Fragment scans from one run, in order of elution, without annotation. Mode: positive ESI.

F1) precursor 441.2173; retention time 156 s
86.064|20%, 120.053|25%, 164.084|40%, 198.070|18%, 212.109|27%, 230.121|78%, 357.171|100%, 358.173|26%, 387.183|16%, 405.194|28%

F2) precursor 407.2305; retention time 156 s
86.065|40%, 120.053|43%, 136.050|100%, 138.028|22%, 141.077|28%, 159.068|56%, 164.084|26%, 230.119|50%, 278.147|53%, 323.185|45%

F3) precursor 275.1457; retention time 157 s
86.064|9%, 91.023|8%, 103.024|12%, 114.026|8%, 120.053|100%, 142.040|8%, 170.038|75%, 171.042|11%, 202.066|10%, 216.139|7%

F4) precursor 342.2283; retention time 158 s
86.065|100%, 87.068|8%, 116.043|71%, 127.006|8%, 136.048|7%, 173.071|7%, 187.122|16%, 199.160|39%, 229.137|9%, 340.173|9%

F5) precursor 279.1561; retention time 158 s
69.035|8%, 86.065|100%, 87.068|5%, 120.053|64%, 166.064|12%

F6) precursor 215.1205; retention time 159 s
70.979|11%, 91.022|6%, 95.055|21%, 99.014|8%, 109.073|11%, 126.100|8%, 154.099|14%, 155.083|100%, 168.115|7%, 215.121|19%

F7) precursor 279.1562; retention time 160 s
69.035|9%, 86.065|100%, 103.024|5%, 120.053|71%, 121.056|5%, 166.063|12%

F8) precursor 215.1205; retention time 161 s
91.024|18%, 93.038|13%, 95.055|20%, 109.072|21%, 119.059|14%, 126.102|12%, 137.070|23%, 154.099|100%, 155.083|35%, 172.110|10%

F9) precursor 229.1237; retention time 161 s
105.040|11%, 107.059|12%, 125.999|13%, 127.006|77%, 149.071|18%, 151.008|15%, 152.988|12%, 165.026|15%, 193.020|12%, 229.124|100%

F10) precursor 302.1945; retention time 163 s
86.064|48%, 124.085|11%, 132.076|14%, 142.097|100%, 143.094|29%, 195.014|10%, 213.025|9%, 231.036|15%, 238.163|14%, 256.174|38%

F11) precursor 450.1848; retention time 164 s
99.025|39%, 127.023|13%, 130.023|66%, 145.036|100%, 153.042|22%, 177.011|71%, 177.996|20%, 181.040|16%, 195.023|18%, 199.052|45%

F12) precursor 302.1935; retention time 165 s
86.065|28%, 132.076|9%, 142.097|9%, 143.093|16%, 213.026|8%, 231.038|7%, 238.163|96%, 239.167|14%, 256.175|100%, 257.178|15%

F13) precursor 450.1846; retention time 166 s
99.026|37%, 130.023|96%, 145.036|100%, 153.041|23%, 177.011|87%, 177.996|27%, 181.040|15%, 195.023|26%, 199.051|43%, 288.052|14%

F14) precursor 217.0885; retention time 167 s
83.017|41%, 99.015|9%, 101.029|19%, 111.015|70%, 113.031|17%, 127.048|18%, 137.035|5%, 155.046|100%, 173.058|48%, 217.089|8%

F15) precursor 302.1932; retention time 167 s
72.010|23%, 86.065|100%, 113.042|52%, 132.075|45%, 142.098|70%, 143.093|72%, 171.090|12%, 189.103|19%, 238.164|13%, 256.176|10%

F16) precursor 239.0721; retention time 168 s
91.023|3%, 107.020|3%, 119.056|6%, 134.021|11%, 135.030|14%, 147.033|3%, 191.097|28%, 192.100|6%, 196.151|4%, 239.073|100%

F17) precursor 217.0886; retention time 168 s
83.017|35%, 99.014|8%, 101.030|18%, 111.015|66%, 113.031|18%, 127.048|18%, 137.033|6%, 155.046|100%, 173.059|37%, 217.088|6%

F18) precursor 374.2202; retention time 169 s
86.064|100%, 116.042|13%, 120.053|53%, 132.076|31%, 197.109|48%, 198.164|15%, 215.120|40%, 242.133|17%, 243.117|41%, 256.175|15%

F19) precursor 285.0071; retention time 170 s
85.006|9%, 92.018|60%, 105.041|12%, 107.056|8%, 108.015|100%, 127.006|34%, 155.988|72%, 185.076|15%, 186.082|22%, 245.112|14%

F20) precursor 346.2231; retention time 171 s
72.047|11%, 86.065|100%, 132.075|13%, 142.097|10%, 177.080|30%, 185.144|45%, 187.124|18%, 231.152|14%, 233.133|11%, 344.175|20%

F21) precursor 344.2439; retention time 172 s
70.031|13%, 72.047|18%, 86.065|100%, 132.075|11%, 175.064|10%, 177.080|8%, 185.144|77%, 213.141|8%, 229.137|34%, 231.152|19%

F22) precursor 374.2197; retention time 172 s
86.065|100%, 102.026|19%, 116.042|25%, 120.053|48%, 132.076|35%, 142.061|20%, 142.098|44%, 197.108|53%, 215.121|45%, 243.118|61%

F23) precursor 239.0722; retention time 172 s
91.023|5%, 103.024|15%, 108.015|6%, 120.053|100%, 121.057|12%, 125.081|11%, 127.005|9%, 165.115|6%, 186.085|6%, 239.071|19%

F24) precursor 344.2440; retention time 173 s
70.032|6%, 72.047|24%, 86.065|100%, 132.075|8%, 183.129|8%, 185.144|54%, 199.161|8%, 213.141|8%, 231.153|9%, 245.171|6%

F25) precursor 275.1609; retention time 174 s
120.053|12%, 127.006|18%, 159.068|10%, 161.086|19%, 162.088|12%, 173.086|11%, 215.136|60%, 231.095|100%, 273.152|17%, 275.164|14%

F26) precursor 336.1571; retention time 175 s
105.041|12%, 120.053|100%, 132.054|36%, 136.036|55%, 148.037|28%, 177.081|21%, 192.081|38%, 204.105|18%, 272.148|21%, 290.161|46%

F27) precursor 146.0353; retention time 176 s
91.023|100%, 92.027|5%, 117.030|58%, 118.037|54%

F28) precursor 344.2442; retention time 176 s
72.047|25%, 86.065|100%, 146.093|11%, 161.084|31%, 162.091|13%, 185.144|82%, 203.135|12%, 231.152|11%, 255.170|14%, 301.143|12%

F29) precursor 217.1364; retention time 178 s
79.022|11%, 83.017|8%, 85.008|34%, 107.056|11%, 114.099|26%, 142.099|26%, 157.098|16%, 187.102|100%, 188.104|9%, 202.127|22%

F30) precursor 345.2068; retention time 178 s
161.084|100%, 162.091|45%, 163.099|11%, 174.093|15%, 175.100|12%, 203.135|12%, 301.142|65%, 302.146|13%, 330.182|25%, 345.206|26%

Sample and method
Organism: Clitocybe salmonilamella
MS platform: impact HD
Run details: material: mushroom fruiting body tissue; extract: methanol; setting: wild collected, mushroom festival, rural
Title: Mount Pisgah Mushrooms 2019 Samples
